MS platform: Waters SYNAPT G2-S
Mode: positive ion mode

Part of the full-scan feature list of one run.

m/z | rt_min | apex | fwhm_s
357.206 | 7.34 | 1.4e3 | 5
336.251 | 7.34 | 1.1e3 | 9
352.225 | 7.34 | 3.5e2 | 11
119.086 | 7.41 | 3.2e3 | 3
279.233 | 7.41 | 2.2e3 | 7
337.235 | 7.41 | 2.1e3 | 8
439.358 | 7.43 | 4.2e2 | 16
812.437 | 7.44 | 6.6e2 | 5
334.235 | 7.46 | 1.1e3 | 4
279.231 | 7.48 | 7.9e2 | 11
268.263 | 7.53 | 5.7e3 | 5
335.218 | 7.53 | 4.1e2 | 10
350.254 | 7.56 | 1.1e3 | 21
979.453 | 7.56 | 4.4e2 | 7
974.495 | 7.58 | 2.8e3 | 18
346.311 | 7.58 | 1.5e3 | 7
435.200 | 7.59 | 1.6e3 | 4
451.175 | 7.59 | 5.9e2 | 5
323.163 | 7.59 | 5.0e2 | 9
341.196 | 7.59 | 3.6e2 | 4
307.188 | 7.61 | 2.0e3 | 8
229.086 | 7.61 | 7.6e2 | 3
468.309 | 7.63 | 2.5e3 | 3
175.134 | 7.64 | 6.5e3 | 4
103.076 | 7.64 | 6.0e3 | 4
375.214 | 7.64 | 1.6e3 | 4
277.216 | 7.70 | 8.0e2 | 6
171.149 | 7.71 | 3.6e2 | 12
975.507 | 7.73 | 6.0e2 | 14
732.548 | 7.73 | 5.7e2 | 6
350.209 | 7.75 | 6.1e2 | 10
242.285 | 7.75 | 6.0e2 | 3
494.324 | 7.76 | 4.7e3 | 3
823.315 | 7.76 | 4.0e3 | 3
293.210 | 7.76 | 3.5e2 | 11
839.288 | 7.78 | 3.5e3 | 3
818.358 | 7.78 | 2.6e3 | 3
379.247 | 7.78 | 5.1e2 | 6
275.201 | 7.83 | 5.4e2 | 8
397.167 | 7.83 | 3.5e2 | 12
184.074 | 7.84 | 1.2e3 | 3
357.169 | 7.84 | 4.3e2 | 10
144.993 | 7.84 | 4.0e2 | 9
568.340 | 7.90 | 3.5e3 | 2
355.285 | 7.90 | 9.2e2 | 4
517.337 | 7.90 | 7.5e2 | 3
435.212 | 7.90 | 5.3e2 | 5
347.125 | 7.90 | 4.9e2 | 5
482.324 | 7.91 | 1.1e3 | 5
337.275 | 7.93 | 1.7e3 | 6
318.241 | 7.93 | 1.4e3 | 7
790.587 | 7.93 | 4.5e2 | 6
296.258 | 7.93 | 3.6e2 | 5
289.154 | 7.95 | 3.4e3 | 5
544.335 | 7.95 | 1.5e3 | 5
314.284 | 7.95 | 1.0e3 | 5
365.136 | 7.98 | 3.4e3 | 3
279.232 | 7.98 | 7.6e2 | 6
413.137 | 8.00 | 6.6e2 | 25
445.264 | 8.00 | 4.4e2 | 7
413.267 | 8.02 | 3.8e2 | 7
212.238 | 8.03 | 1.7e3 | 4
119.086 | 8.03 | 7.5e2 | 5
397.163 | 8.03 | 4.7e2 | 13
357.171 | 8.03 | 4.0e2 | 14
296.295 | 8.07 | 4.7e3 | 6
277.216 | 8.07 | 1.8e3 | 8
282.280 | 8.07 | 5.1e2 | 8
301.216 | 8.07 | 4.3e2 | 8
317.210 | 8.10 | 6.3e2 | 5
810.426 | 8.10 | 3.5e2 | 13
381.110 | 8.11 | 2.8e3 | 5
163.076 | 8.11 | 1.1e3 | 8
351.194 | 8.11 | 8.3e2 | 8
631.392 | 8.11 | 5.4e2 | 5
314.342 | 8.13 | 1.7e3 | 4
577.203 | 8.13 | 1.5e3 | 3
335.219 | 8.13 | 1.3e3 | 9
616.463 | 8.13 | 1.2e3 | 3
105.034 | 8.13 | 9.4e2 | 7
660.488 | 8.13 | 9.3e2 | 3
584.414 | 8.13 | 6.9e2 | 4
410.323 | 8.13 | 6.1e2 | 4
587.868 | 8.13 | 5.3e2 | 4
572.438 | 8.15 | 2.3e3 | 8
269.209 | 8.15 | 1.8e3 | 3
672.416 | 8.15 | 8.0e2 | 6
796.411 | 8.15 | 4.8e2 | 20
565.853 | 8.15 | 4.4e2 | 4
437.206 | 8.16 | 6.9e3 | 3
299.162 | 8.16 | 3.5e3 | 3
283.264 | 8.16 | 3.3e3 | 4
484.385 | 8.16 | 2.3e3 | 3
429.283 | 8.16 | 1.7e3 | 6
335.279 | 8.16 | 1.2e3 | 6
313.236 | 8.16 | 8.8e2 | 3
521.324 | 8.16 | 4.9e2 | 6
133.087 | 8.16 | 4.6e2 | 6
505.183 | 8.18 | 8.7e3 | 3
688.484 | 8.18 | 7.7e3 | 8
395.206 | 8.18 | 5.2e3 | 3
732.510 | 8.18 | 5.0e3 | 7
776.535 | 8.18 | 2.9e3 | 6
484.254 | 8.18 | 2.6e3 | 3
820.562 | 8.18 | 1.2e3 | 9
467.227 | 8.18 | 1.2e3 | 5
445.258 | 8.18 | 8.9e2 | 5
459.247 | 8.18 | 7.6e2 | 3
313.273 | 8.18 | 7.0e2 | 5
864.586 | 8.18 | 6.3e2 | 5
693.438 | 8.18 | 6.0e2 | 10
664.466 | 8.18 | 5.6e2 | 5
753.435 | 8.18 | 4.9e2 | 6
468.354 | 8.18 | 4.1e2 | 9
737.462 | 8.18 | 4.0e2 | 9
555.295 | 8.18 | 4.0e2 | 11
709.405 | 8.18 | 4.0e2 | 10
518.321 | 8.20 | 8.4e3 | 3
473.308 | 8.20 | 6.8e3 | 4
227.201 | 8.20 | 5.5e3 | 9
336.128 | 8.20 | 3.4e3 | 3
489.283 | 8.20 | 3.0e3 | 4
286.311 | 8.20 | 2.7e3 | 4
621.360 | 8.20 | 2.6e3 | 6
451.326 | 8.20 | 2.2e3 | 4
665.386 | 8.20 | 1.5e3 | 9
225.112 | 8.20 | 8.7e2 | 5
709.415 | 8.20 | 7.2e2 | 7
671.457 | 8.20 | 6.3e2 | 7
606.388 | 8.20 | 5.7e2 | 6
753.444 | 8.20 | 5.2e2 | 6
693.446 | 8.20 | 4.8e2 | 9
361.235 | 8.20 | 4.0e2 | 3
715.481 | 8.20 | 4.0e2 | 8
556.405 | 8.22 | 8.1e3 | 10
495.352 | 8.22 | 6.5e3 | 5
533.308 | 8.22 | 5.7e3 | 4
512.380 | 8.22 | 3.1e3 | 9
605.387 | 8.22 | 2.1e3 | 6
627.431 | 8.22 | 1.7e3 | 7
649.413 | 8.22 | 1.0e3 | 8
962.412 | 8.22 | 7.3e2 | 5
389.287 | 8.22 | 4.6e2 | 7
345.263 | 8.22 | 3.8e2 | 7
270.316 | 8.22 | 3.5e2 | 5
561.360 | 8.23 | 7.3e3 | 4
539.379 | 8.23 | 6.2e3 | 6
577.334 | 8.23 | 4.1e3 | 6
583.404 | 8.23 | 3.0e3 | 6
341.318 | 8.23 | 5.2e2 | 4
372.347 | 8.25 | 5.4e3 | 3
400.343 | 8.25 | 1.7e3 | 4
272.258 | 8.25 | 1.4e3 | 3
255.231 | 8.25 | 4.3e2 | 10
979.389 | 8.25 | 3.5e2 | 4
301.141 | 8.27 | 5.7e3 | 4
601.442 | 8.27 | 6.0e2 | 5
457.366 | 8.28 | 4.5e2 | 4
304.300 | 8.30 | 3.5e3 | 4
480.308 | 8.30 | 1.7e3 | 4
428.373 | 8.30 | 1.1e3 | 7
336.229 | 8.30 | 5.6e2 | 3
327.381 | 8.32 | 7.4e3 | 6
544.336 | 8.32 | 2.3e3 | 6
320.256 | 8.32 | 1.2e3 | 5
504.343 | 8.34 | 1.1e3 | 5
279.232 | 8.36 | 2.0e3 | 6
319.226 | 8.36 | 7.7e2 | 8
416.375 | 8.38 | 1.6e3 | 8
378.262 | 8.38 | 9.0e2 | 5
358.368 | 8.40 | 2.6e3 | 3
363.154 | 8.40 | 8.9e2 | 8
379.127 | 8.40 | 4.7e2 | 5
349.236 | 8.40 | 3.7e2 | 8
614.445 | 8.42 | 1.9e3 | 4
658.473 | 8.42 | 1.4e3 | 8
240.269 | 8.42 | 7.5e2 | 5
324.327 | 8.42 | 3.8e2 | 4
369.384 | 8.43 | 7.4e2 | 3
571.423 | 8.43 | 7.2e2 | 3
314.343 | 8.43 | 5.3e2 | 3
556.438 | 8.43 | 4.8e2 | 7
628.427 | 8.43 | 4.5e2 | 5
818.595 | 8.43 | 4.1e2 | 11
672.454 | 8.43 | 3.9e2 | 5
227.201 | 8.45 | 5.1e3 | 5
482.367 | 8.45 | 2.2e3 | 4
527.398 | 8.45 | 7.7e2 | 3
509.371 | 8.45 | 6.9e2 | 4
506.359 | 8.45 | 6.6e2 | 3
854.579 | 8.45 | 5.4e2 | 3
814.580 | 8.45 | 4.0e2 | 16
228.232 | 8.47 | 2.3e3 | 3
283.224 | 8.47 | 1.7e3 | 3
810.558 | 8.47 | 1.1e3 | 4
766.530 | 8.47 | 9.7e2 | 4
399.271 | 8.47 | 7.6e2 | 3
371.222 | 8.47 | 5.2e2 | 10
306.279 | 8.47 | 4.8e2 | 18
597.083 | 8.48 | 3.5e3 | 3
575.102 | 8.48 | 2.5e3 | 6
722.503 | 8.48 | 1.6e3 | 5
327.251 | 8.48 | 7.4e2 | 5
730.494 | 8.48 | 6.5e2 | 4
468.390 | 8.48 | 4.9e2 | 5
688.491 | 8.48 | 4.9e2 | 11
634.452 | 8.50 | 3.0e3 | 5
678.478 | 8.50 | 2.6e3 | 4
686.467 | 8.50 | 4.4e2 | 5
590.426 | 8.52 | 4.5e3 | 4
313.214 | 8.52 | 1.4e3 | 4
642.441 | 8.52 | 5.1e2 | 7
371.183 | 8.52 | 3.9e2 | 4
255.209 | 8.52 | 3.6e2 | 4
546.399 | 8.54 | 4.1e3 | 4
502.373 | 8.54 | 3.0e3 | 4
268.300 | 8.54 | 2.4e3 | 5
331.224 | 8.54 | 2.2e3 | 5
485.345 | 8.54 | 6.4e2 | 4
646.455 | 8.54 | 5.8e2 | 15
291.228 | 8.54 | 4.8e2 | 7
600.422 | 8.54 | 4.1e2 | 5
227.128 | 8.54 | 3.9e2 | 6
529.372 | 8.54 | 3.6e2 | 9
458.347 | 8.55 | 1.8e3 | 4
441.321 | 8.55 | 1.2e3 | 4
375.251 | 8.55 | 1.2e3 | 4
391.225 | 8.55 | 6.9e2 | 6
271.154 | 8.55 | 6.1e2 | 5
602.429 | 8.55 | 5.8e2 | 12
347.200 | 8.55 | 4.9e2 | 5
419.276 | 8.55 | 3.9e2 | 6
479.271 | 8.55 | 3.6e2 | 4
517.336 | 8.55 | 3.6e2 | 7
566.382 | 8.57 | 3.6e3 | 7
311.295 | 8.57 | 2.0e3 | 4
282.280 | 8.59 | 9.9e2 | 12
573.409 | 8.59 | 7.1e2 | 9
595.422 | 8.59 | 6.7e2 | 7
351.269 | 8.59 | 5.7e2 | 6
639.396 | 8.59 | 3.5e2 | 6
309.203 | 8.60 | 1.4e3 | 5
369.347 | 8.60 | 1.0e3 | 6
312.363 | 8.63 | 7.9e3 | 4
363.250 | 8.63 | 2.0e3 | 6
379.225 | 8.63 | 1.1e3 | 7
428.372 | 8.63 | 9.5e2 | 8
507.367 | 8.63 | 6.0e2 | 5
577.339 | 8.63 | 4.6e2 | 10
810.427 | 8.63 | 4.6e2 | 30
400.378 | 8.65 | 3.3e3 | 5
350.267 | 8.65 | 1.8e3 | 8
580.415 | 8.65 | 6.5e2 | 14
485.353 | 8.65 | 6.5e2 | 7
624.442 | 8.65 | 5.6e2 | 12
602.929 | 8.65 | 4.3e2 | 7
668.469 | 8.65 | 4.0e2 | 15
820.598 | 8.67 | 8.8e2 | 6
580.409 | 8.67 | 7.2e2 | 8
558.402 | 8.67 | 6.7e2 | 16
592.396 | 8.67 | 5.5e2 | 9
297.240 | 8.68 | 2.3e3 | 5
812.441 | 8.68 | 1.2e3 | 28
340.286 | 8.68 | 6.3e2 | 7
732.546 | 8.70 | 2.5e3 | 4
228.232 | 8.70 | 1.2e3 | 6
514.375 | 8.70 | 6.8e2 | 6
688.521 | 8.72 | 3.0e3 | 4
536.390 | 8.72 | 4.7e2 | 14
645.465 | 8.72 | 4.1e2 | 19
492.865 | 8.72 | 3.5e2 | 6
600.468 | 8.74 | 6.4e3 | 3
644.493 | 8.74 | 4.1e3 | 3
383.363 | 8.74 | 9.8e2 | 4
311.126 | 8.74 | 4.9e2 | 13
526.395 | 8.74 | 4.0e2 | 11
263.237 | 8.74 | 3.9e2 | 10
672.524 | 8.75 | 1.5e3 | 4
527.435 | 8.75 | 8.1e2 | 15
305.246 | 8.75 | 6.3e2 | 9
834.614 | 8.75 | 5.1e2 | 18
377.169 | 8.75 | 4.9e2 | 12
451.362 | 8.77 | 4.2e3 | 3
737.264 | 8.77 | 9.6e2 | 7
533.310 | 8.77 | 5.5e2 | 15
618.420 | 8.77 | 4.0e2 | 6
297.240 | 8.79 | 6.7e3 | 3
341.266 | 8.79 | 4.9e3 | 4
424.363 | 8.79 | 4.6e3 | 4
151.097 | 8.79 | 2.1e3 | 4
357.240 | 8.79 | 2.0e3 | 4
385.292 | 8.79 | 1.8e3 | 4
133.087 | 8.79 | 1.5e3 | 4
195.123 | 8.79 | 1.2e3 | 4
429.259 | 8.79 | 1.0e3 | 4
445.235 | 8.79 | 1.0e3 | 4
380.338 | 8.79 | 6.5e2 | 4
239.150 | 8.79 | 6.3e2 | 5
813.446 | 8.79 | 5.0e2 | 29
574.393 | 8.79 | 4.3e2 | 7
365.135 | 8.80 | 4.9e2 | 59
194.118 | 8.80 | 4.4e2 | 13
327.101 | 8.80 | 3.7e2 | 14
374.303 | 8.82 | 1.1e3 | 5
579.295 | 8.82 | 5.5e2 | 29
791.586 | 8.82 | 3.6e2 | 11
820.642 | 8.84 | 5.2e2 | 11
132.103 | 8.84 | 4.0e2 | 7
818.598 | 8.86 | 1.4e3 | 9
367.245 | 8.86 | 8.7e2 | 6
388.393 | 8.87 | 7.3e3 | 5
842.585 | 8.87 | 6.0e2 | 8
536.390 | 8.87 | 5.4e2 | 4
754.530 | 8.90 | 1.1e3 | 5
864.676 | 8.90 | 9.1e2 | 37
427.247 | 8.90 | 9.0e2 | 6
429.260 | 8.90 | 9.0e2 | 5
798.554 | 8.90 | 8.5e2 | 7
377.265 | 8.90 | 7.9e2 | 6
768.543 | 8.90 | 5.9e2 | 13
663.448 | 8.90 | 3.9e2 | 6
614.483 | 8.92 | 2.0e3 | 6
710.505 | 8.92 | 8.2e2 | 10
584.483 | 8.92 | 5.8e2 | 6
492.364 | 8.92 | 4.9e2 | 6
470.350 | 8.92 | 4.5e2 | 6
311.256 | 8.94 | 5.7e3 | 6
730.564 | 8.94 | 1.3e3 | 5
724.519 | 8.94 | 1.2e3 | 6
327.230 | 8.94 | 1.1e3 | 6
133.065 | 8.94 | 7.4e2 | 9
337.274 | 8.94 | 7.4e2 | 38
326.380 | 8.94 | 5.2e2 | 9
489.285 | 8.94 | 4.9e2 | 13
666.480 | 8.94 | 4.0e2 | 4
812.572 | 8.94 | 3.8e2 | 13
510.390 | 8.95 | 9.1e2 | 3
680.490 | 8.95 | 8.8e2 | 10
819.620 | 8.95 | 5.4e2 | 9
638.387 | 8.95 | 5.1e2 | 8
508.384 | 8.95 | 4.7e2 | 9
769.553 | 8.95 | 4.7e2 | 7
391.281 | 8.95 | 3.5e2 | 7
746.562 | 8.97 | 2.2e3 | 4
397.378 | 8.97 | 2.1e3 | 5
790.588 | 8.97 | 1.5e3 | 3
680.494 | 8.97 | 9.3e2 | 8
784.580 | 8.97 | 6.3e2 | 8
553.368 | 8.97 | 5.1e2 | 4
133.064 | 8.97 | 4.4e2 | 10
307.264 | 8.97 | 3.8e2 | 6
702.534 | 8.99 | 2.6e3 | 4
312.259 | 8.99 | 1.1e3 | 6
636.467 | 8.99 | 7.8e2 | 9
556.411 | 8.99 | 5.6e2 | 11
592.445 | 8.99 | 3.5e2 | 8
658.510 | 9.00 | 3.1e3 | 4
340.393 | 9.00 | 1.8e3 | 4
427.245 | 9.00 | 1.2e3 | 5
443.219 | 9.00 | 1.1e3 | 7
578.436 | 9.00 | 5.3e2 | 7
413.262 | 9.00 | 5.0e2 | 15
839.286 | 9.00 | 4.9e2 | 6
575.102 | 9.00 | 4.4e2 | 23
256.264 | 9.02 | 5.5e3 | 5
570.457 | 9.02 | 4.3e3 | 4
614.483 | 9.02 | 3.7e3 | 4
437.287 | 9.02 | 9.2e2 | 6
550.416 | 9.02 | 5.2e2 | 15
703.548 | 9.02 | 4.9e2 | 12
453.260 | 9.02 | 4.8e2 | 8
591.222 | 9.02 | 4.0e2 | 13
526.431 | 9.04 | 7.6e3 | 4
337.235 | 9.04 | 2.5e3 | 3
509.404 | 9.04 | 9.9e2 | 3
343.132 | 9.04 | 5.3e2 | 9
908.710 | 9.04 | 3.5e2 | 7
421.352 | 9.06 | 7.5e3 | 4
482.404 | 9.06 | 6.1e3 | 3
438.379 | 9.06 | 5.4e3 | 4
896.464 | 9.06 | 4.4e3 | 3
311.255 | 9.06 | 3.3e3 | 4
355.283 | 9.06 | 2.3e3 | 4
465.377 | 9.06 | 2.2e3 | 5
171.138 | 9.06 | 1.8e3 | 5
333.300 | 9.06 | 1.8e3 | 3
151.097 | 9.06 | 1.6e3 | 4
443.334 | 9.06 | 1.3e3 | 5
371.256 | 9.06 | 1.1e3 | 4
355.153 | 9.06 | 5.2e2 | 7
503.336 | 9.06 | 5.2e2 | 7
359.106 | 9.06 | 3.5e2 | 11
217.105 | 9.06 | 3.5e2 | 29
517.334 | 9.07 | 5.1e2 | 31
549.404 | 9.07 | 5.1e2 | 9
457.268 | 9.07 | 5.0e2 | 15
794.632 | 9.07 | 4.8e2 | 11
282.280 | 9.09 | 1.4e3 | 7
789.610 | 9.09 | 1.0e3 | 4
411.393 | 9.09 | 7.6e2 | 10
